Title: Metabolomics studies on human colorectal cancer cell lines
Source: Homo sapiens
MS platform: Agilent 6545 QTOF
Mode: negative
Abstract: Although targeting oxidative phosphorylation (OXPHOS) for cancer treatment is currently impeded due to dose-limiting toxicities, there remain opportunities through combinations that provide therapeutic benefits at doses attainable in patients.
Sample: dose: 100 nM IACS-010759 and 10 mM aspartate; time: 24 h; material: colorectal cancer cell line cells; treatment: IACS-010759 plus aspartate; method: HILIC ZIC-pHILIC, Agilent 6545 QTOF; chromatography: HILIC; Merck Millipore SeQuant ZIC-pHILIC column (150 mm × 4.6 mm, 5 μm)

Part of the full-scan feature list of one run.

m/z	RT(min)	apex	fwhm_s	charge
215.092	4.35	2.7e3	50	-
167.107	4.35	2.2e3	32	-
375.178	4.35	2.1e3	8	-
331.199	4.35	2.0e3	14	-
287.168	4.35	1.9e3	5	-
225.089	4.36	7.7e3	17	-
317.160	4.36	6.2e3	16	-
225.109	4.36	5.1e3	17	-
171.102	4.36	3.6e3	34	-
213.112	4.36	3.6e3	22	-
359.198	4.36	2.4e3	14	-
562.900	4.36	2.1e3	9	-
240.099	4.37	4.8e3	16	-
603.987	4.37	2.8e3	11	-
244.177	4.37	2.5e3	24	-
375.196	4.37	2.3e3	11	-
244.154	4.38	3.6e3	14	-
317.182	4.38	3.3e3	16	-
113.061	4.38	2.7e3	41	-
262.144	4.38	2.1e3	43	-
235.007	4.39	3.3e3	155	-
138.020	4.39	3.1e3	49	-
240.160	4.39	2.7e3	39	-
343.167	4.39	2.3e3	9	-
746.543	4.40	4.7e3	7	-
315.179	4.40	2.7e3	17	-
342.025	4.40	2.6e3	56	-
351.176	4.40	2.0e3	6	-
331.001	4.41	2.6e3	32	-
375.202	4.41	2.4e3	8	-
807.990	4.43	3.0e3	816	-
309.192	4.43	2.4e3	11	-
155.071	4.44	3.8e3	10	-
99.045	4.44	2.3e3	53	-
401.170	4.44	2.0e3	12	-
544.992	4.46	3.2e3	9	-
217.108	4.46	2.4e3	53	-
199.061	4.46	2.0e3	17	-
294.199	4.47	2.0e3	5	-
326.191	4.47	1.9e3	9	-
